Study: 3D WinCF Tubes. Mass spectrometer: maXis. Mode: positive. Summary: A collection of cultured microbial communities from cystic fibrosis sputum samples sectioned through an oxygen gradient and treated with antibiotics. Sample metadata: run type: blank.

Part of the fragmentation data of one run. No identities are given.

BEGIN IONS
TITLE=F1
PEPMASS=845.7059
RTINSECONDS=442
184.071 100
240.137 21
442.824 14
590.226 15
648.627 14
661.609 53
662.615 23
704.962 14
751.943 14
841.219 17
END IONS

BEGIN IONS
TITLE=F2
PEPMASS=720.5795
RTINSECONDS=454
146.973 12
184.072 100
221.190 13
264.264 12
280.259 12
340.016 13
488.252 12
571.746 12
576.503 13
577.524 14
END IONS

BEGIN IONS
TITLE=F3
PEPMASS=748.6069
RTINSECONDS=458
168.058 12
184.070 100
204.084 18
217.038 15
390.275 13
405.156 15
511.351 13
525.189 13
553.139 13
563.497 18
END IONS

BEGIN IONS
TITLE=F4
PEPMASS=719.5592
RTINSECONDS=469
156.045 11
176.062 11
184.071 100
282.276 15
367.038 11
542.490 10
575.498 19
577.520 12
578.522 11
600.518 11
END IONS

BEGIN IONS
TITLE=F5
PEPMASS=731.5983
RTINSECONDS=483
89.059 10
98.975 8
124.995 9
134.994 8
183.060 9
184.071 100
184.113 8
250.894 9
337.273 14
338.284 10
END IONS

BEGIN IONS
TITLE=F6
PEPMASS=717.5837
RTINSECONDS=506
124.996 12
173.170 10
184.070 100
325.319 8
339.292 9
429.288 8
575.500 19
577.520 28
579.537 10
604.543 9
END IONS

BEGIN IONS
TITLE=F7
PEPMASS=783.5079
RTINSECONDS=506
182.823 7
184.072 100
185.078 7
186.082 7
198.975 7
298.036 12
310.308 7
501.883 6
666.481 6
725.551 11
END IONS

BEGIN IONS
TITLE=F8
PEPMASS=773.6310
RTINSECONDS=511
80.940 10
138.048 10
184.069 100
195.002 10
210.049 11
308.293 13
317.936 11
605.545 13
622.608 11
633.581 18
END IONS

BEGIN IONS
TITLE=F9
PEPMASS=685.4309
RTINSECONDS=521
164.003 16
167.113 16
184.069 100
342.052 16
343.213 15
544.487 15
547.478 17
608.416 15
629.417 17
685.434 15
END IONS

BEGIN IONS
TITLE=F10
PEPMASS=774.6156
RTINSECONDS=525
76.891 12
97.096 9
109.101 9
177.122 8
184.071 100
195.002 12
209.220 9
253.217 9
389.325 8
434.912 8
END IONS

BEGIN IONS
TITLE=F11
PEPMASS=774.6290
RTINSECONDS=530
123.114 7
184.070 100
185.074 13
226.954 7
308.298 7
385.273 18
545.930 7
633.581 11
691.431 8
770.568 7
END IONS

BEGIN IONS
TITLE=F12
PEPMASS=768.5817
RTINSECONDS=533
168.066 17
184.070 100
192.007 13
194.999 14
239.241 15
334.246 13
455.310 13
626.525 14
628.513 14
711.529 17
END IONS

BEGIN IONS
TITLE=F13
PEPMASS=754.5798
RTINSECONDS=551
86.090 21
109.097 20
146.979 50
175.146 22
184.071 100
195.001 24
444.331 21
570.517 28
571.519 24
572.537 22
END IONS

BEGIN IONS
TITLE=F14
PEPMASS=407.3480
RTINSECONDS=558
80.942 11
86.092 9
87.093 8
124.994 10
152.004 10
162.050 11
184.072 100
259.241 9
264.267 31
346.258 9
END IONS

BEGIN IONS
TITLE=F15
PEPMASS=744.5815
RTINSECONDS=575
184.070 100
185.073 13
557.505 8
603.533 19
604.535 14
605.551 16
606.558 9
680.483 6
682.482 11
742.568 10
END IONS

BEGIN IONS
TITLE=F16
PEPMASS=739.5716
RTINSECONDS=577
87.043 14
164.004 27
184.070 100
185.071 21
186.078 17
377.458 16
556.502 40
558.480 37
682.477 18
736.445 19
END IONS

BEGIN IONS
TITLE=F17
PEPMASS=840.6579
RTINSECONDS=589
184.071 100
185.071 24
208.002 41
297.095 45
305.974 23
409.222 18
656.584 30
780.592 27
837.699 21
838.675 23
END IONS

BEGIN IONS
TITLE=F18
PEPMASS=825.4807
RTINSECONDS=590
184.071 100
303.981 16
305.978 93
307.085 14
630.619 13
687.631 17
725.247 12
821.829 12
823.652 13
825.482 16
END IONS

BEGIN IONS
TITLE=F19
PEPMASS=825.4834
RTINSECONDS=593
131.871 8
145.097 8
165.102 8
184.072 100
305.981 77
306.019 11
765.594 9
769.493 9
822.628 11
825.481 24
END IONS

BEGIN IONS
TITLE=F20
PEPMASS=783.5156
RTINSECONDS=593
135.110 15
146.983 15
184.070 100
195.001 13
242.289 10
666.478 21
722.527 14
725.560 22
726.551 10
780.577 13
END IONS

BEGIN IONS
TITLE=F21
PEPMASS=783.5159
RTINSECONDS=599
95.939 12
113.134 10
117.086 18
184.069 100
186.125 11
195.001 11
598.559 11
666.525 11
683.587 20
725.553 27
END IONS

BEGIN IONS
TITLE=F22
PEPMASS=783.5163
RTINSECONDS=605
184.070 100
209.016 13
265.205 13
666.473 15
666.976 16
667.477 15
689.647 13
725.548 36
780.565 18
780.694 16
END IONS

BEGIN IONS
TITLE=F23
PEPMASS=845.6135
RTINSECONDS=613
81.025 13
147.045 13
166.121 13
184.071 100
217.123 14
235.093 12
279.093 13
283.038 17
297.102 15
845.610 78
END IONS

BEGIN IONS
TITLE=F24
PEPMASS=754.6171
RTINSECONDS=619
113.135 10
163.073 10
181.046 20
184.071 22
191.067 18
209.079 19
253.068 100
254.076 20
271.079 16
387.289 17
END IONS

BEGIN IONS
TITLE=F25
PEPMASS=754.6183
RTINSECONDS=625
163.070 11
181.047 16
184.075 6
209.077 16
235.057 8
253.069 100
254.072 10
271.080 13
383.200 10
589.475 8
END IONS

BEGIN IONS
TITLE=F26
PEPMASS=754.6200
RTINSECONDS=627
146.981 9
163.075 12
181.045 21
207.060 17
209.077 18
235.063 20
253.069 100
254.073 14
271.081 18
383.201 11
END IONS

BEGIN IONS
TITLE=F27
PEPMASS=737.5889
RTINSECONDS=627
184.070 100
191.069 14
207.069 12
209.078 16
219.137 14
235.047 13
253.069 55
265.179 13
734.570 15
735.470 18
END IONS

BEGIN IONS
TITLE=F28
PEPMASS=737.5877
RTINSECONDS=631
87.041 13
184.072 100
209.076 19
253.068 75
271.082 21
272.087 16
361.273 15
542.481 18
618.516 14
735.641 13
END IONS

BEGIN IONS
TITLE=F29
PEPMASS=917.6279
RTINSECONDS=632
153.126 28
177.125 29
200.115 24
208.899 26
312.164 24
326.870 23
665.550 26
748.482 30
780.567 25
917.634 100
END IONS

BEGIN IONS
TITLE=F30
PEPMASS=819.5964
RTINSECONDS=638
104.101 16
125.001 15
184.070 100
227.916 13
618.501 13
640.603 14
817.576 13
817.664 18
817.736 15
819.602 28
END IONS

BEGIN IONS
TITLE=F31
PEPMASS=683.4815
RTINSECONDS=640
109.101 22
293.136 20
299.298 19
411.742 18
615.494 100
615.710 20
616.506 38
617.501 71
618.516 18
642.608 22
END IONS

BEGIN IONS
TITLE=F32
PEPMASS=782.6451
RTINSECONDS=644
181.049 19
184.073 18
253.068 39
271.076 27
615.496 100
616.489 21
723.472 17
725.555 26
779.573 19
780.550 19
END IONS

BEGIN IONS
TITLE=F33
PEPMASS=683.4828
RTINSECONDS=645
95.083 12
273.170 10
293.170 21
415.266 10
495.258 12
615.496 100
616.497 38
616.598 16
617.505 32
663.460 15
END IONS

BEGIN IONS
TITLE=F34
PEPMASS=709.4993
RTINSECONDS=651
139.144 14
184.071 35
484.776 14
550.497 14
561.385 13
600.377 14
641.511 100
642.512 49
643.517 18
707.476 22
END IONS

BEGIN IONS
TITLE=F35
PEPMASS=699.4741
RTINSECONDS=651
124.997 7
184.071 100
313.271 7
338.274 7
409.317 7
641.509 18
642.512 11
696.622 10
697.478 9
697.567 8
END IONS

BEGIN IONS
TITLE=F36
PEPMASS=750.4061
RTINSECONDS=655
184.066 18
207.065 19
209.078 16
235.058 21
253.069 100
271.077 40
709.378 47
710.381 14
711.379 28
712.388 15
END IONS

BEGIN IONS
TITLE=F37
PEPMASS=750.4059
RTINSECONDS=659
181.051 18
184.070 22
253.069 75
390.275 17
709.382 100
709.519 16
710.380 34
711.378 47
712.381 31
748.531 16
END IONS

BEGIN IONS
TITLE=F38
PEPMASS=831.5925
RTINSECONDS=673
184.069 34
201.013 13
247.062 14
265.063 20
379.214 13
382.166 13
453.179 13
625.534 17
666.473 15
831.596 100
END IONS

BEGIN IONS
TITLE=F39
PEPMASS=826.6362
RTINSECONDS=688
184.069 22
215.065 24
235.096 22
245.076 19
263.090 36
279.085 23
307.078 100
325.089 41
381.153 55
437.221 53
END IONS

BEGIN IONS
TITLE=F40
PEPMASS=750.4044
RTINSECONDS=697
163.067 16
226.947 17
253.069 21
254.056 17
296.183 16
709.380 100
710.382 68
711.381 97
712.379 20
713.420 22
END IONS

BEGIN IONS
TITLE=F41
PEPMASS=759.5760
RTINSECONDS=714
184.075 49
300.059 22
337.972 15
344.869 15
352.912 15
359.026 16
429.083 18
441.989 15
500.995 15
759.578 100
END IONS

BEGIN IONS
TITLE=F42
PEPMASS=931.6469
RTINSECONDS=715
216.915 20
287.109 21
359.213 19
453.252 23
609.868 19
705.734 19
876.362 19
928.689 49
929.682 43
931.648 100
END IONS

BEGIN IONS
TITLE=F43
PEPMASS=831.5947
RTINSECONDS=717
90.970 8
97.072 9
184.068 11
226.951 19
249.073 14
285.096 12
356.959 9
719.481 9
766.567 9
831.596 100
END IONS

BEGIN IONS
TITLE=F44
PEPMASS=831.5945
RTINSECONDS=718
184.071 24
267.083 13
285.094 12
286.099 10
382.158 11
519.374 10
719.462 10
828.629 10
829.550 11
831.594 100
END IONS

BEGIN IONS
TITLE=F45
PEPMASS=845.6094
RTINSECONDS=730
134.985 11
157.122 11
280.085 16
297.099 18
429.236 11
632.639 11
733.494 11
746.585 11
842.620 17
845.607 100
END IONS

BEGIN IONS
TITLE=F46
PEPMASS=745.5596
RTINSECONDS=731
184.075 18
207.139 11
222.037 11
233.020 12
239.051 13
257.073 11
259.072 16
522.315 12
633.446 19
745.556 100
END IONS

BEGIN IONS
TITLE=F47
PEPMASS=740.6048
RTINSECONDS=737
167.068 22
177.048 22
195.063 22
197.034 21
216.917 22
221.046 23
239.056 100
240.059 25
257.065 42
737.637 19
END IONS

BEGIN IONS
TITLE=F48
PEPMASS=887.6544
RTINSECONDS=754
118.080 14
168.040 11
233.022 13
291.077 15
313.039 16
352.001 12
432.044 12
693.687 11
845.608 13
887.656 100
END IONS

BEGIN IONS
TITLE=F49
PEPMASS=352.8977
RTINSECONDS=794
124.084 27
184.070 42
189.107 13
230.138 100
231.135 18
254.134 12
264.267 20
265.266 17
296.164 12
296.228 14
END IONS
